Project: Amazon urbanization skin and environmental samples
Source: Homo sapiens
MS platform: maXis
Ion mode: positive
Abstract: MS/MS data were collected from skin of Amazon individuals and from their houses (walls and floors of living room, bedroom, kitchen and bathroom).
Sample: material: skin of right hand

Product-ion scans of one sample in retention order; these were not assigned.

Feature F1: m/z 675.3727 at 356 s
[673.379:6],[657.423:6],[656.374:6],[655.381:12],[643.413:7],[639.394:6],[630.420:6],[625.000:6],[520.778:6],[487.328:6],[468.252:6],[467.313:7],[430.247:6],[425.247:6],[401.183:6],[367.196:7],[366.266:6],[351.174:7],[350.183:35],[349.179:100],[337.186:6],[337.135:7],[274.175:6],[260.122:6],[251.193:6],[240.261:6],[223.133:6],[219.100:6],[211.146:6],[193.139:6],[183.970:6],[179.127:7],[171.100:6],[159.116:6],[125.102:7],[90.063:6]

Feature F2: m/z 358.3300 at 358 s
[356.354:88],[346.094:53],[342.273:45],[331.048:43],[329.062:65],[327.084:37],[326.073:52],[324.326:43],[323.318:41],[322.311:100],[322.252:52],[319.144:36],[315.232:41],[313.072:35],[313.030:38],[283.060:38],[272.174:46],[270.095:42],[252.203:36],[243.294:44],[237.217:41],[226.148:39],[223.249:43],[215.067:36],[205.191:36],[202.090:39],[195.109:43],[189.058:35],[183.141:40],[161.099:38],[157.129:42],[135.119:48],[116.061:36],[107.083:46],[95.084:36],[81.034:55]

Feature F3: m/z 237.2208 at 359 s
[237.218:100],[221.227:33],[220.208:51],[219.200:34],[218.195:32],[209.045:25],[203.174:39],[198.184:43],[192.143:27],[179.151:37],[177.158:25],[177.100:27],[176.112:39],[174.094:50],[172.093:39],[163.144:37],[149.133:32],[145.100:21],[137.137:33],[135.115:33],[127.109:14],[121.101:30],[112.082:26],[111.120:27],[109.101:31],[105.069:24],[97.105:14],[95.085:32],[94.076:51],[92.057:22],[81.067:33]

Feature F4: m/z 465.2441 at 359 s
[463.341:17],[460.194:16],[449.296:11],[447.322:11],[445.334:15],[445.284:11],[442.192:21],[441.153:12],[440.155:12],[432.332:12],[430.300:12],[424.183:13],[419.177:34],[417.134:16],[410.317:11],[401.163:17],[386.288:41],[385.290:100],[365.154:22],[350.241:13],[349.192:11],[323.034:12],[307.211:11],[297.055:11],[293.208:18],[287.201:11],[286.144:11],[277.183:11],[265.197:17],[260.000:11],[185.080:11],[175.113:13],[173.104:11],[168.144:12],[161.137:12],[137.102:15]

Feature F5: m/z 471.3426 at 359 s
[469.291:45],[455.354:46],[455.316:52],[454.342:51],[453.335:56],[444.361:47],[442.339:48],[433.285:42],[416.421:46],[415.301:50],[393.262:46],[350.170:49],[307.150:56],[261.180:58],[233.151:68],[228.081:44],[225.154:47],[217.160:100],[192.052:47],[190.996:52],[190.057:42],[181.096:54],[177.164:50],[167.109:46],[161.138:58],[158.160:43],[157.107:44],[153.093:45],[137.095:77],[114.095:49],[111.078:49],[109.099:45],[99.045:77],[97.104:45],[95.088:47],[95.049:42]

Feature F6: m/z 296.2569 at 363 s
[296.256:100],[280.230:19],[279.231:30],[278.225:14],[277.212:18],[277.179:11],[275.260:14],[268.161:9],[261.224:15],[259.209:10],[257.246:11],[244.014:9],[239.141:13],[237.229:9],[233.219:9],[213.167:14],[211.166:8],[209.154:10],[195.100:10],[194.159:10],[171.140:9],[169.125:15],[163.147:13],[161.132:13],[155.147:10],[150.138:9],[139.076:8],[135.119:17],[127.113:18],[122.096:10],[121.103:9],[119.086:19],[109.102:17],[105.067:11],[96.090:9],[93.076:9]

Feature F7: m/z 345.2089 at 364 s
[345.209:43],[328.320:41],[328.202:39],[327.259:21],[327.197:100],[327.153:17],[310.307:39],[308.267:19],[307.263:16],[299.265:18],[298.302:26],[295.197:17],[292.256:16],[291.146:16],[288.067:20],[285.155:28],[284.156:17],[282.309:15],[272.206:17],[263.275:16],[259.055:16],[245.068:20],[224.090:19],[213.058:21],[211.117:18],[199.040:22],[194.116:15],[185.026:19],[175.151:20],[151.146:15],[147.118:18],[143.076:19],[139.083:16],[95.084:15],[91.050:15],[83.089:20]

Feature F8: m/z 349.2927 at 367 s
[349.294:100],[347.182:23],[333.218:20],[331.182:15],[316.164:18],[308.208:15],[305.266:16],[292.252:15],[291.253:42],[274.251:16],[273.240:33],[237.220:17],[229.223:15],[215.198:28],[203.171:14],[199.111:15],[189.096:15],[187.087:16],[179.106:14],[175.103:17],[175.071:14],[171.178:15],[151.144:15],[151.095:21],[150.124:19],[147.103:22],[147.078:17],[141.166:16],[133.084:17],[131.106:61],[125.077:15],[117.087:14],[105.073:17],[95.084:16],[89.064:23],[81.071:16]

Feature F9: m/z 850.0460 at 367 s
[850.046:35],[809.011:19],[808.998:10],[808.002:100],[675.975:16],[655.965:13],[568.348:10],[543.984:11],[526.242:9],[523.458:9],[509.335:9],[455.256:9],[451.951:11],[431.954:12],[417.200:9],[403.939:12],[401.254:10],[399.242:9],[397.222:10],[385.233:9],[365.190:9],[365.156:13],[358.308:9],[357.966:11],[329.978:9],[321.247:13],[299.918:16],[296.269:9],[278.966:8],[277.940:9],[275.213:9],[256.980:10],[218.063:9],[149.817:12],[141.123:10],[135.043:9]

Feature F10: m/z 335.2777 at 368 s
[335.278:100],[320.275:7],[315.210:6],[294.296:8],[293.179:7],[290.187:6],[273.244:8],[247.223:5],[245.189:8],[235.097:6],[231.238:6],[230.217:11],[229.214:19],[196.125:8],[195.121:79],[185.186:9],[185.058:6],[179.112:6],[178.117:7],[177.112:18],[176.069:6],[165.115:6],[157.009:8],[155.028:6],[151.094:10],[135.089:6],[133.086:44],[127.120:6],[107.069:6],[99.114:6],[95.089:6],[95.051:6],[90.066:7],[89.061:65],[85.103:12],[83.087:6]

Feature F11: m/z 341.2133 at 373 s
[341.212:100],[335.123:18],[323.251:15],[321.247:15],[297.298:26],[296.294:28],[285.156:16],[276.206:15],[272.174:14],[255.101:14],[248.121:19],[242.126:19],[241.149:18],[217.066:16],[199.038:14],[191.141:19],[189.107:14],[185.027:28],[175.121:14],[165.087:14],[163.111:15],[163.071:14],[155.001:17],[151.115:15],[139.025:17],[131.088:26],[127.111:19],[127.078:15],[121.100:20],[109.099:27],[108.055:15],[105.071:18],[104.062:16],[96.052:18],[91.052:36],[85.099:19]

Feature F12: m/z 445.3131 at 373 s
[445.311:100],[443.319:23],[429.264:17],[429.191:12],[427.351:17],[426.297:12],[425.294:17],[403.328:15],[401.164:23],[398.297:15],[397.322:28],[384.151:15],[383.161:19],[365.144:16],[331.215:11],[309.235:13],[300.202:18],[294.105:11],[292.212:11],[275.243:11],[245.043:12],[225.169:12],[219.215:12],[211.145:11],[198.133:11],[195.142:15],[173.130:17],[173.098:12],[157.087:12],[143.076:12],[127.111:11],[125.062:20],[121.103:11],[107.085:15],[103.051:14],[93.073:14]

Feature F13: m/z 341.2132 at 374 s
[341.214:100],[339.344:6],[339.310:5],[332.740:5],[326.280:5],[326.215:6],[323.252:8],[321.222:8],[305.253:6],[305.196:5],[299.161:6],[296.291:8],[290.160:5],[280.236:8],[276.216:5],[225.046:11],[215.070:5],[205.057:5],[199.044:8],[187.038:5],[185.025:9],[177.161:6],[177.124:5],[171.010:13],[165.041:5],[161.097:5],[159.006:8],[155.110:5],[154.106:8],[145.107:7],[114.094:5],[92.055:5],[91.054:10],[88.078:5],[85.103:7],[79.052:5]

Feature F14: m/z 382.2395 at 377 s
[360.229:17],[359.223:63],[343.210:5],[342.216:39],[341.214:100],[323.196:7],[185.028:8],[171.013:5],[159.009:9],[121.104:5],[91.054:21]

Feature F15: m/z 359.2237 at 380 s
[359.223:86],[357.391:25],[357.358:35],[344.094:22],[342.221:31],[341.216:100],[329.065:81],[324.333:23],[323.295:26],[314.061:26],[312.242:21],[300.174:21],[285.075:20],[283.063:25],[281.245:43],[279.231:32],[271.315:22],[263.245:29],[230.148:21],[227.073:23],[211.131:21],[201.133:22],[199.176:24],[191.037:19],[189.053:26],[159.008:41],[155.111:19],[153.088:20],[149.098:19],[139.032:19],[138.063:24],[137.055:20],[135.114:21],[106.051:53],[105.036:23],[91.054:58]

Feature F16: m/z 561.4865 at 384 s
[561.485:100],[559.452:9],[559.329:16],[558.880:10],[558.206:10],[544.388:15],[543.471:13],[525.381:10],[482.320:10],[435.344:11],[406.372:10],[371.256:11],[357.219:16],[321.282:11],[313.230:10],[307.265:9],[294.251:11],[293.253:9],[291.194:13],[290.261:10],[239.202:13],[237.156:10],[227.127:15],[219.212:11],[213.112:15],[211.097:9],[209.156:13],[193.167:10],[175.100:10],[169.109:10],[163.147:12],[155.114:10],[153.130:9],[125.066:10],[97.102:9],[95.088:18]

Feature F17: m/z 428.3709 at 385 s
[428.372:91],[426.431:14],[426.363:25],[426.178:9],[425.702:10],[414.253:9],[410.345:13],[410.272:14],[409.338:11],[395.228:10],[386.177:12],[356.272:11],[311.286:9],[310.281:58],[309.277:100],[293.175:8],[286.198:8],[270.138:10],[269.183:11],[251.209:10],[249.164:13],[239.181:8],[221.140:8],[199.143:16],[183.116:9],[174.081:9],[165.095:8],[161.136:12],[159.118:10],[157.124:9],[156.100:9],[138.090:11],[115.059:10],[103.053:9],[97.103:13],[81.072:10]

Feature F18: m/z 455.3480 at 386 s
[455.350:74],[453.339:40],[440.318:36],[439.359:37],[439.323:28],[439.280:68],[421.338:42],[420.313:27],[416.351:74],[415.177:34],[412.293:31],[378.319:54],[377.321:85],[356.273:28],[315.229:43],[314.248:28],[280.214:29],[257.219:27],[257.152:30],[245.160:32],[221.224:29],[219.180:37],[205.194:33],[192.182:29],[189.161:40],[179.094:29],[169.125:28],[168.095:28],[145.103:31],[133.086:39],[129.053:30],[121.106:55],[109.101:100],[107.084:43],[95.088:31],[89.062:34]

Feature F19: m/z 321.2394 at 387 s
[321.240:100],[319.224:11],[305.207:12],[299.961:12],[282.249:18],[281.251:19],[279.202:12],[277.215:11],[263.240:31],[263.193:11],[247.129:12],[245.230:12],[229.085:13],[211.172:10],[183.170:11],[181.192:11],[179.149:13],[175.149:29],[165.128:12],[163.148:11],[162.133:14],[159.114:13],[149.090:12],[145.098:12],[139.147:12],[139.076:11],[138.103:17],[135.119:10],[125.130:18],[125.102:14],[123.115:11],[109.099:10],[105.071:18],[97.066:10],[91.055:17],[85.101:11]

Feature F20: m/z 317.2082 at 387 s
[317.205:100],[299.273:26],[299.228:14],[298.269:18],[297.247:20],[297.141:18],[288.162:19],[279.245:22],[279.215:17],[275.157:21],[263.243:20],[253.242:15],[251.238:22],[245.242:24],[232.167:16],[231.178:26],[227.250:20],[225.166:20],[211.172:15],[201.052:20],[199.117:15],[192.146:22],[176.096:15],[173.099:16],[170.106:25],[169.120:14],[161.066:17],[159.117:26],[157.109:19],[147.046:14],[141.124:20],[125.098:18],[111.120:14],[109.101:20],[97.105:20],[83.089:19]

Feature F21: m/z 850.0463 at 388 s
[850.043:20],[848.501:10],[848.465:8],[847.966:8],[809.999:13],[808.989:27],[808.000:100],[761.417:9],[681.294:7],[680.449:7],[675.979:21],[613.764:8],[563.968:9],[523.954:15],[509.335:8],[507.304:13],[484.335:7],[483.207:8],[471.972:7],[460.736:8],[444.331:10],[441.996:7],[434.260:11],[411.950:7],[375.205:8],[360.925:8],[339.944:9],[307.987:8],[299.924:15],[289.991:8],[237.952:8],[237.156:8],[221.127:8],[183.097:7],[133.091:9],[109.104:15]

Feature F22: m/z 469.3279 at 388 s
[469.332:100],[467.361:24],[467.320:29],[453.339:17],[453.293:17],[451.317:17],[448.212:15],[424.140:14],[408.338:14],[357.045:16],[329.225:15],[319.301:15],[313.212:16],[271.201:33],[247.173:18],[245.226:14],[232.186:16],[221.156:15],[217.124:14],[207.120:16],[193.142:16],[190.123:15],[189.113:13],[173.159:15],[169.099:13],[161.131:16],[157.092:17],[148.077:15],[147.085:22],[139.079:15],[133.100:19],[129.055:15],[119.055:17],[113.073:13],[107.088:16],[95.090:13]

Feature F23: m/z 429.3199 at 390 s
[429.320:100],[427.327:32],[427.284:16],[413.311:22],[412.363:14],[412.313:21],[411.358:23],[411.320:18],[410.327:34],[394.358:15],[385.309:14],[309.277:22],[298.346:19],[254.186:14],[250.158:15],[202.102:16],[197.133:15],[193.122:24],[185.096:15],[171.122:14],[157.100:14],[154.089:21],[151.115:15],[149.023:24],[146.069:15],[145.098:18],[143.067:14],[142.082:24],[135.082:15],[109.103:14],[107.053:16],[105.069:15],[99.045:22],[97.066:22],[95.085:32],[83.085:14]

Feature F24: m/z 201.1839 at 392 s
[201.187:100],[196.110:27],[185.115:22],[177.163:25],[159.117:28],[143.069:35],[130.010:27],[125.095:29],[117.085:12],[103.077:15],[101.060:30],[97.067:24],[89.065:40],[87.031:29]

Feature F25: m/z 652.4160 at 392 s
[652.419:42],[650.425:14],[650.382:5],[650.347:5],[649.365:9],[564.808:5],[499.303:6],[496.336:6],[473.264:5],[472.356:6],[455.362:5],[449.318:6],[445.289:5],[419.254:6],[400.737:5],[364.257:5],[341.265:5],[335.185:5],[309.203:8],[305.197:5],[291.201:5],[286.133:5],[275.134:5],[273.182:6],[258.112:5],[199.101:5],[186.074:5],[185.079:8],[184.072:100],[181.096:7],[177.166:6],[171.062:6],[127.115:6],[127.076:5],[125.000:5],[95.086:5]

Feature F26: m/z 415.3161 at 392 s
[415.315:100],[413.417:12],[413.299:6],[413.241:7],[397.303:7],[389.086:17],[376.712:5],[371.071:8],[361.094:12],[356.052:7],[349.140:5],[343.079:8],[333.291:9],[297.281:6],[283.263:11],[270.138:6],[264.259:6],[264.236:6],[253.189:6],[249.169:8],[225.165:6],[197.130:7],[181.099:5],[173.130:5],[162.130:5],[159.115:11],[137.067:7],[133.103:6],[127.107:7],[125.062:6],[121.105:5],[119.070:6],[109.103:6],[99.044:5],[96.073:5],[83.085:5]

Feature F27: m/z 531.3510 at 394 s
[531.349:82],[529.815:31],[529.361:46],[529.344:66],[529.336:87],[513.342:100],[495.344:32],[490.302:33],[388.245:40],[387.239:77],[371.242:80],[369.229:63],[344.252:60],[343.253:75],[333.212:32],[312.232:31],[308.243:37],[288.176:39],[279.198:31],[252.215:37],[246.133:33],[245.140:31],[235.133:32],[227.125:35],[217.148:33],[205.117:32],[201.146:49],[190.122:32],[171.098:76],[161.096:31],[149.099:34],[133.084:52],[126.102:41],[125.098:33],[95.055:32],[89.060:46]

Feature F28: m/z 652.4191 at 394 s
[652.416:41],[650.419:24],[650.348:14],[649.427:27],[581.395:14],[576.406:14],[522.353:14],[510.799:17],[507.341:13],[490.404:14],[467.314:21],[453.396:14],[450.319:15],[421.361:19],[418.281:14],[405.343:13],[385.177:16],[378.273:16],[311.252:13],[305.169:13],[284.207:14],[274.155:14],[265.271:18],[242.142:14],[231.111:15],[209.154:23],[199.117:14],[191.128:13],[187.095:14],[185.078:16],[184.072:100],[167.150:16],[166.134:15],[118.084:15],[103.053:14],[89.062:15]

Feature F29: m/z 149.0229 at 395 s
[149.022:100],[121.027:22],[109.080:20]

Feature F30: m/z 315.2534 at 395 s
[315.251:83],[297.243:86],[296.297:52],[296.256:89],[296.195:35],[295.210:35],[267.228:56],[266.156:41],[261.223:35],[255.233:36],[254.256:35],[241.214:53],[231.030:38],[205.198:71],[195.139:41],[193.195:70],[189.909:41],[185.149:37],[156.102:35],[155.147:37],[153.128:39],[149.133:46],[145.105:53],[143.107:37],[135.120:46],[132.104:100],[127.107:41],[125.126:36],[125.104:34],[123.115:62],[122.105:40],[111.078:37],[109.103:72],[97.064:34],[95.085:51],[86.097:47]

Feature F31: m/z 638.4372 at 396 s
[638.435:51],[636.369:5],[635.451:12],[635.339:6],[621.408:4],[553.296:8],[451.321:4],[405.335:4],[383.094:4],[381.256:4],[375.201:5],[291.197:5],[277.230:4],[199.097:4],[185.079:15],[184.073:100],[182.125:4],[166.066:5],[163.154:5]

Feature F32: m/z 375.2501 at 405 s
[375.252:100],[373.269:12],[373.207:11],[360.080:12],[357.211:10],[355.181:11],[352.686:10],[349.085:11],[347.200:13],[347.071:10],[346.070:16],[345.059:38],[341.207:25],[341.065:11],[339.223:12],[335.267:11],[327.057:13],[320.246:10],[318.073:21],[317.067:33],[311.052:11],[289.067:12],[274.047:10],[233.080:10],[217.195:10],[216.130:11],[205.200:12],[199.152:13],[181.112:11],[177.100:12],[170.117:11],[167.179:11],[159.119:12],[155.112:13],[95.082:10],[81.071:11]

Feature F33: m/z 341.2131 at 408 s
[341.217:100],[339.334:70],[339.230:57],[338.370:28],[324.322:27],[324.280:45],[319.663:30],[315.663:27],[301.146:28],[300.292:32],[299.273:29],[299.111:27],[283.230:38],[282.279:51],[277.255:68],[271.145:33],[265.248:32],[241.029:28],[227.074:40],[213.182:28],[207.178:31],[199.043:36],[185.123:30],[185.025:100],[167.017:31],[147.119:38],[139.114:35],[125.102:33],[117.069:35],[117.054:27],[111.120:41],[107.088:33],[106.074:29],[104.032:29],[97.103:48],[97.065:28]

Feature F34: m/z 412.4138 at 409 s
[412.414:100],[410.397:23],[397.292:7],[394.356:7],[393.354:20],[375.302:7],[353.272:8],[311.196:7],[310.271:8],[303.262:7],[287.201:7],[284.334:7],[275.276:11],[266.205:7],[261.257:7],[255.199:7],[249.221:7],[211.146:8],[205.157:8],[197.134:11],[195.139:8],[191.042:7],[178.125:7],[175.150:7],[165.095:9],[159.120:7],[157.098:11],[155.092:7],[138.135:7],[131.085:12],[123.082:7],[122.098:8],[109.106:7],[107.088:9],[102.054:7],[95.087:7]

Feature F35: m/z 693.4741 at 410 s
[693.475:100],[691.409:4],[690.436:3],[679.399:3],[587.378:3],[529.827:3],[514.409:3],[494.402:3],[485.710:3],[467.348:3],[438.201:3],[412.110:3],[411.107:4],[399.234:3],[371.298:4],[349.828:3],[344.305:3],[337.233:3],[325.196:3],[319.226:4],[304.214:3],[261.184:3],[243.168:3],[233.165:3],[232.131:3],[203.160:3],[199.111:3],[189.110:3],[184.076:8],[178.120:3],[177.161:3],[161.099:3],[133.083:3],[123.042:3],[107.082:3],[89.062:3]

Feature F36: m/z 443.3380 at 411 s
[443.334:100],[441.447:8],[441.336:8],[441.302:5],[441.114:7],[427.356:10],[426.336:8],[425.332:8],[423.320:7],[409.345:7],[407.313:5],[377.225:4],[361.293:4],[340.707:4],[329.184:5],[327.214:4],[319.205:4],[315.177:6],[300.265:4],[232.143:4],[231.151:4],[211.108:4],[207.172:5],[207.112:4],[203.179:6],[173.139:4],[171.117:5],[168.151:4],[163.112:4],[143.110:4],[135.115:8],[121.104:4],[109.101:6],[107.086:4],[93.071:4],[83.087:5]

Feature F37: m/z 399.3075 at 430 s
[399.308:100],[397.427:7],[397.338:5],[397.293:11],[384.336:5],[384.266:6],[383.306:5],[356.228:5],[352.700:5],[352.351:8],[351.275:5],[347.296:5],[344.270:5],[317.278:5],[307.681:5],[299.251:5],[267.117:6],[261.154:6],[253.223:5],[243.225:5],[240.239:5],[233.222:5],[227.148:6],[225.180:5],[187.148:5],[185.137:5],[179.177:5],[177.163:5],[175.142:5],[163.111:5],[153.000:5],[137.132:5],[124.079:5],[123.075:5],[115.076:5],[95.091:7]

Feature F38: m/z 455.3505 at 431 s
[455.347:100],[453.464:19],[453.332:39],[453.296:19],[440.355:19],[439.356:28],[438.364:18],[436.246:15],[420.314:19],[412.104:18],[406.316:15],[397.335:33],[379.301:23],[355.229:15],[341.302:17],[293.726:17],[285.185:35],[255.236:15],[254.100:18],[233.153:32],[212.173:16],[207.171:22],[205.201:18],[189.162:25],[186.106:15],[179.177:16],[167.109:16],[157.085:17],[146.093:17],[137.142:19],[136.126:17],[133.101:22],[123.115:15],[109.103:15],[99.081:15],[89.062:17]

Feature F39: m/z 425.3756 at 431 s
[425.375:100],[423.379:31],[423.349:30],[423.317:35],[409.321:32],[406.359:44],[405.239:36],[391.116:31],[363.316:29],[360.306:32],[347.318:33],[343.299:37],[340.270:41],[321.300:30],[295.248:34],[283.235:59],[235.204:34],[218.204:32],[213.168:28],[211.071:30],[204.180:37],[203.179:30],[191.176:43],[187.151:30],[170.085:31],[167.034:44],[151.096:53],[149.132:46],[149.021:97],[133.103:31],[123.117:52],[113.135:46],[109.103:30],[97.102:47],[95.049:43],[85.103:57]

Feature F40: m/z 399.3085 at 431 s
[399.307:100],[397.302:9],[383.333:5],[383.152:5],[381.305:5],[367.203:6],[365.310:13],[363.323:5],[357.223:5],[352.355:6],[352.309:6],[335.272:6],[319.165:7],[315.179:6],[311.164:5],[287.234:6],[271.210:6],[256.104:5],[243.142:7],[187.152:6],[182.042:6],[180.153:6],[173.132:5],[171.082:6],[163.144:5],[159.116:6],[154.931:5],[150.134:6],[147.111:5],[137.097:5],[133.063:5],[123.080:6],[121.107:7],[112.120:6],[97.101:12],[95.086:11]
